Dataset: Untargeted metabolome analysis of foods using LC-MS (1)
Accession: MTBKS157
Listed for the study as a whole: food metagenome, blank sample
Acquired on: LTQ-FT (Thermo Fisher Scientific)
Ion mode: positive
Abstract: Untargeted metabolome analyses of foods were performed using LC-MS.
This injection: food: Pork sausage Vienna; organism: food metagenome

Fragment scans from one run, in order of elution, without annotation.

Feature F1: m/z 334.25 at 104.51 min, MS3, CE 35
263.245 (100)

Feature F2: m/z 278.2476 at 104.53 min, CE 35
83.103 (19), 93.041 (19), 94.980 (25), 97.951 (42), 104.971 (66), 107.966 (21), 108.897 (33), 119.034 (18), 122.876 (26), 124.097 (44), 132.968 (25), 134.008 (26), 161.049 (21), 181.100 (49), 190.170 (63), 207.217 (85), 207.992 (100), 210.208 (25)

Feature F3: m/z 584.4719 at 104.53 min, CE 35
371.213 (6), 567.315 (100)

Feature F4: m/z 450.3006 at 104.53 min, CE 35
145.107 (17), 149.016 (11), 175.127 (26), 189.148 (15), 276.323 (30), 330.249 (42), 337.279 (100), 347.298 (35), 349.288 (11), 365.290 (86), 366.452 (13), 367.323 (15), 382.319 (55), 383.162 (16), 394.407 (62), 401.142 (15), 431.086 (13), 431.858 (24)

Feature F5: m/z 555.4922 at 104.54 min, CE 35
257.856 (50), 270.842 (16), 365.227 (10), 388.200 (28), 413.216 (6), 423.476 (7), 435.131 (10), 436.497 (30), 445.664 (26), 501.466 (35), 506.252 (13), 523.628 (65), 524.446 (100)

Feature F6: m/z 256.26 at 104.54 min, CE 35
73.905 (6), 87.966 (100), 102.015 (77), 114.095 (6), 116.027 (15), 120.966 (20), 130.125 (20), 134.832 (5), 136.948 (15), 149.154 (14), 158.128 (15), 172.079 (5), 186.162 (26), 198.051 (5), 219.188 (4)

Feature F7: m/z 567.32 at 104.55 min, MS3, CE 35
176.990 (13), 220.995 (5), 265.064 (12), 283.463 (21), 285.040 (9), 327.403 (6), 328.315 (13), 329.113 (64), 353.096 (16), 371.359 (100), 479.397 (54), 486.578 (17), 506.857 (28), 520.619 (7), 523.383 (23)

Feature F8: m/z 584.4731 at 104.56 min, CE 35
567.307 (100)

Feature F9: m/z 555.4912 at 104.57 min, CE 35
278.324 (34), 285.200 (5), 327.302 (15), 329.224 (15), 330.361 (4), 435.335 (5), 488.458 (6), 506.435 (5), 510.503 (4), 523.261 (100), 524.343 (43), 537.477 (21)

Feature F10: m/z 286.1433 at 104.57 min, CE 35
201.021 (100)

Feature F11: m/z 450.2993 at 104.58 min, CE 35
144.989 (13), 163.170 (23), 173.064 (10), 174.971 (20), 189.057 (7), 276.214 (28), 330.357 (68), 337.175 (81), 339.114 (20), 347.368 (37), 356.367 (19), 365.236 (100), 367.217 (12), 368.406 (13), 382.282 (35), 394.356 (69), 431.990 (27), 432.712 (7)

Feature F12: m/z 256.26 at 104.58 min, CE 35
85.960 (8), 87.882 (86), 93.083 (7), 94.995 (9), 96.988 (24), 100.019 (6), 102.018 (100), 107.087 (18), 109.001 (28), 116.085 (32), 128.119 (7), 129.986 (29), 144.083 (24), 172.182 (48), 186.167 (78), 200.182 (51), 238.155 (7), 238.949 (9)

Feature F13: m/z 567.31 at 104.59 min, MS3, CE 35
177.088 (13), 220.992 (12), 250.507 (12), 265.067 (19), 283.124 (28), 285.045 (60), 308.906 (13), 327.156 (8), 329.180 (98), 368.860 (8), 371.366 (100), 372.275 (4), 391.412 (18), 490.480 (24), 523.392 (24), 548.538 (8), 549.230 (21), 549.953 (6)

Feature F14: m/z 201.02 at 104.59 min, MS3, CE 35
142.993 (100), 170.943 (44), 173.104 (29)

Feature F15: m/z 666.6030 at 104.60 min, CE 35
271.338 (29), 281.072 (34), 386.357 (37), 483.073 (42), 485.202 (55), 530.304 (91), 541.503 (27), 553.314 (22), 568.392 (79), 582.249 (46), 596.661 (39), 599.706 (44), 606.488 (26), 610.127 (65), 617.791 (28), 621.468 (41), 634.905 (43), 648.415 (100)

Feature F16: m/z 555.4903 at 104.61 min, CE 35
237.097 (6), 278.208 (77), 285.013 (5), 286.170 (6), 309.140 (5), 328.228 (8), 329.148 (14), 337.373 (8), 437.339 (7), 500.010 (16), 509.575 (5), 510.338 (6), 511.692 (6), 519.402 (12), 523.353 (100), 524.355 (65), 537.302 (17), 538.105 (7)

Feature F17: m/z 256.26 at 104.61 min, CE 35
73.996 (6), 82.957 (5), 84.915 (8), 87.956 (78), 96.856 (15), 99.957 (5), 101.993 (100), 106.960 (7), 116.056 (47), 144.188 (16), 158.149 (9), 172.184 (20), 186.238 (23), 200.129 (10), 214.257 (11), 219.127 (5), 220.226 (9), 238.296 (12)

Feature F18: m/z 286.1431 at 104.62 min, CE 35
201.095 (100)

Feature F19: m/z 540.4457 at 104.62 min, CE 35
327.201 (5), 329.087 (4), 522.641 (14), 523.341 (100)

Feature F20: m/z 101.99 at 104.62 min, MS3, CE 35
98.157 (100), 99.387 (33)

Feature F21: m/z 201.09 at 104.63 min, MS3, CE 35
115.001 (21), 142.966 (54), 159.067 (18), 170.975 (100), 172.992 (76)

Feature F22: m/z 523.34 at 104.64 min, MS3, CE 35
168.246 (23), 177.083 (74), 197.088 (14), 221.139 (18), 241.060 (35), 265.156 (25), 283.247 (9), 285.098 (51), 309.399 (13), 327.254 (100), 329.038 (29), 330.580 (18), 349.228 (11), 417.011 (25), 435.221 (60), 479.364 (14)

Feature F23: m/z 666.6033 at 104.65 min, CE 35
237.121 (32), 254.830 (37), 359.257 (71), 385.419 (32), 386.181 (28), 443.377 (55), 464.243 (35), 483.875 (100), 490.327 (28), 511.535 (22), 530.606 (30), 549.745 (36), 554.161 (20), 568.683 (22), 582.659 (42), 596.372 (75), 599.342 (31), 617.572 (71)

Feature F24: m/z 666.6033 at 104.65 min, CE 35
311.244 (19), 340.163 (25), 407.288 (19), 465.235 (22), 474.322 (36), 511.163 (28), 523.343 (19), 554.565 (20), 555.572 (19), 582.508 (100), 596.419 (49), 607.541 (35), 618.483 (40), 636.054 (28), 636.775 (33), 648.975 (32), 649.641 (42), 650.608 (23)

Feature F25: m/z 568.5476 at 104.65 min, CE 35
330.269 (10), 523.308 (8), 550.677 (100), 551.587 (22)

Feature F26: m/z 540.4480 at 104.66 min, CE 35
522.668 (9), 523.281 (100)

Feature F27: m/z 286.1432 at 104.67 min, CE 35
201.092 (100)

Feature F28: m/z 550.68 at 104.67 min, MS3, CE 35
168.984 (6), 295.639 (11), 298.397 (74), 316.257 (12), 522.658 (4), 533.970 (8), 534.648 (100), 535.789 (14)

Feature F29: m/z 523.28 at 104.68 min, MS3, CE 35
169.921 (15), 197.284 (9), 205.482 (14), 221.018 (45), 266.675 (73), 327.269 (64), 329.240 (100), 391.316 (39), 488.042 (24)

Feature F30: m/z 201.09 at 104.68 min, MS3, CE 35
115.050 (7), 127.207 (4), 143.024 (62), 159.053 (13), 171.068 (100), 173.020 (48)
